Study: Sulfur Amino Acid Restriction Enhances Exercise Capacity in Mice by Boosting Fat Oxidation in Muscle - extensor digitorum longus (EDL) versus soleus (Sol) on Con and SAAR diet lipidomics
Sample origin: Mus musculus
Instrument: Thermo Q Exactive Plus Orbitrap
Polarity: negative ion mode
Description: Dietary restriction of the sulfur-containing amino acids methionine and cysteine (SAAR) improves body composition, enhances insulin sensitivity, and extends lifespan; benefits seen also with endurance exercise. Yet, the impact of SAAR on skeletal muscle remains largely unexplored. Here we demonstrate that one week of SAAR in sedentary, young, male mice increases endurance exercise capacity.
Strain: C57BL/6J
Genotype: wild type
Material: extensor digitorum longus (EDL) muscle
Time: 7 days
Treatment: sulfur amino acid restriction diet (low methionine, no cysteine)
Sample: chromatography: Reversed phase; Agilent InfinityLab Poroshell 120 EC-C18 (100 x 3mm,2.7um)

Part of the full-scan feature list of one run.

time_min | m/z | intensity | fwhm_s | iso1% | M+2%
12.49 | 820.514 | 4.6e4 | 10 | 56 | -
12.49 | 882.529 | 4.3e4 | 17 | - | -
12.49 | 707.958 | 2.4e4 | 29 | - | -
12.49 | 355.286 | 2.1e4 | 44 | - | -
12.49 | 553.875 | 1.7e4 | 17 | - | -
12.51 | 705.962 | 2.8e4 | 50 | - | -
12.51 | 684.599 | 2.0e4 | 21 | - | -
12.51 | 830.534 | 1.9e4 | 7 | - | -
12.51 | 423.385 | 1.9e4 | 37 | - | -
12.51 | 237.150 | 1.8e4 | 20 | - | -
12.51 | 527.256 | 1.7e4 | 11 | - | -
12.51 | 401.302 | 1.7e4 | 11 | - | -
12.51 | 837.507 | 1.4e4 | 7 | - | -
12.53 | 357.156 | 2.5e4 | 54 | - | -
12.53 | 220.147 | 2.4e4 | 17 | - | -
12.53 | 479.255 | 1.9e4 | 27 | - | -
12.53 | 464.287 | 1.9e4 | 9 | - | -
12.56 | 835.539 | 4.2e4 | 16 | - | -
12.56 | 355.322 | 2.4e4 | 20 | - | -
12.56 | 248.080 | 2.0e4 | 20 | - | -
12.58 | 364.323 | 8.1e4 | 10 | - | -
12.58 | 721.503 | 3.6e4 | 9 | 61 | -
12.58 | 551.505 | 3.1e4 | 9 | - | -
12.58 | 844.534 | 2.1e4 | 7 | - | -
12.58 | 836.508 | 2.1e4 | 16 | - | -
12.58 | 665.356 | 2.0e4 | 9 | - | -
12.58 | 353.306 | 1.5e4 | 14 | - | -
12.61 | 821.608 | 8.1e4 | 17 | 68 | -
12.61 | 503.230 | 2.2e4 | 27 | - | -
12.61 | 261.813 | 1.9e4 | 19 | - | -
12.61 | 755.653 | 1.8e4 | 10 | - | -
12.63 | 747.567 | 7.0e4 | 10 | 42 | -
12.63 | 799.531 | 2.5e4 | 20 | - | -
12.63 | 243.197 | 1.8e4 | 23 | - | -
12.65 | 768.312 | 6.6e4 | 13 | - | -
12.65 | 283.420 | 4.6e4 | 10 | - | -
12.65 | 712.622 | 3.4e4 | 9 | - | -
12.65 | 846.530 | 3.2e4 | 10 | - | -
12.65 | 521.494 | 3.1e4 | 9 | - | -
12.65 | 951.577 | 2.7e4 | 7 | - | -
12.65 | 665.547 | 2.7e4 | 7 | - | -
12.65 | 685.603 | 2.2e4 | 9 | - | -
12.65 | 323.150 | 1.8e4 | 21 | - | -
12.65 | 662.970 | 1.6e4 | 14 | - | -
12.68 | 727.602 | 6.1e4 | 11 | 53 | -
12.68 | 915.599 | 5.9e4 | 11 | 72 | -
12.68 | 672.293 | 4.7e4 | 9 | - | -
12.68 | 761.392 | 2.3e4 | 19 | - | -
12.68 | 814.551 | 2.3e4 | 10 | - | -
12.68 | 759.958 | 2.0e4 | 30 | - | -
12.68 | 809.610 | 1.9e4 | 6 | - | -
12.68 | 339.145 | 1.8e4 | 30 | - | -
12.68 | 734.939 | 1.7e4 | 31 | - | -
12.70 | 283.111 | 5.1e4 | 27 | - | -
12.70 | 335.296 | 3.6e4 | 13 | - | -
12.70 | 427.234 | 1.8e4 | 11 | - | -
12.72 | 421.204 | 3.3e4 | 71 | - | -
12.72 | 301.145 | 2.1e4 | 54 | - | -
12.72 | 713.586 | 2.0e4 | 16 | - | -
12.72 | 277.217 | 1.7e4 | 24 | - | -
12.75 | 299.114 | 2.3e4 | 40 | - | -
12.77 | 941.206 | 1.0e5 | 10 | 85 | -
12.77 | 297.047 | 7.0e4 | 9 | - | -
12.77 | 224.028 | 4.3e4 | 9 | - | -
12.77 | 829.520 | 3.9e4 | 7 | - | -
12.77 | 951.235 | 3.2e4 | 9 | 82 | 95
12.77 | 225.025 | 3.0e4 | 10 | - | -
12.77 | 383.168 | 2.6e4 | 44 | - | -
12.77 | 379.156 | 2.5e4 | 66 | - | -
12.77 | 267.197 | 1.6e4 | 14 | - | -
12.80 | 705.571 | 8.9e4 | 14 | 49 | 30
12.80 | 786.530 | 6.9e4 | 26 | - | -
12.80 | 829.578 | 5.0e4 | 11 | 45 | -
12.80 | 701.334 | 1.9e4 | 53 | - | -
12.80 | 374.222 | 1.5e4 | 9 | - | -
12.82 | 323.296 | 5.8e4 | 10 | - | -
12.84 | 731.621 | 3.2e4 | 19 | - | -
12.84 | 381.338 | 1.8e4 | 13 | - | -
12.87 | 861.550 | 1.0e5 | 10 | - | -
12.87 | 991.553 | 2.3e4 | 6 | - | -
12.87 | 269.103 | 2.3e4 | 43 | - | -
12.87 | 271.082 | 2.0e4 | 6 | - | -
12.87 | 303.233 | 1.8e4 | 20 | - | -
12.89 | 967.553 | 6.1e4 | 11 | 75 | -
12.89 | 812.502 | 5.1e4 | 11 | 56 | -
12.89 | 804.519 | 3.7e4 | 7 | - | -
12.89 | 453.205 | 2.4e4 | 53 | - | -
12.89 | 587.266 | 1.9e4 | 26 | - | -
12.92 | 918.548 | 9.0e4 | 10 | 66 | -
12.92 | 870.548 | 5.9e4 | 17 | 49 | -
12.92 | 689.966 | 4.8e4 | 112 | - | -
12.92 | 758.477 | 3.3e4 | 11 | - | -
12.92 | 822.530 | 3.2e4 | 9 | - | -
12.92 | 761.928 | 3.0e4 | 24 | - | -
12.92 | 245.984 | 2.2e4 | 11 | - | -
12.92 | 815.604 | 2.2e4 | 39 | - | -
12.92 | 554.313 | 2.0e4 | 44 | - | -
12.92 | 794.632 | 2.0e4 | 13 | - | -
12.92 | 498.171 | 2.0e4 | 13 | - | -
12.92 | 512.289 | 1.7e4 | 9 | - | -
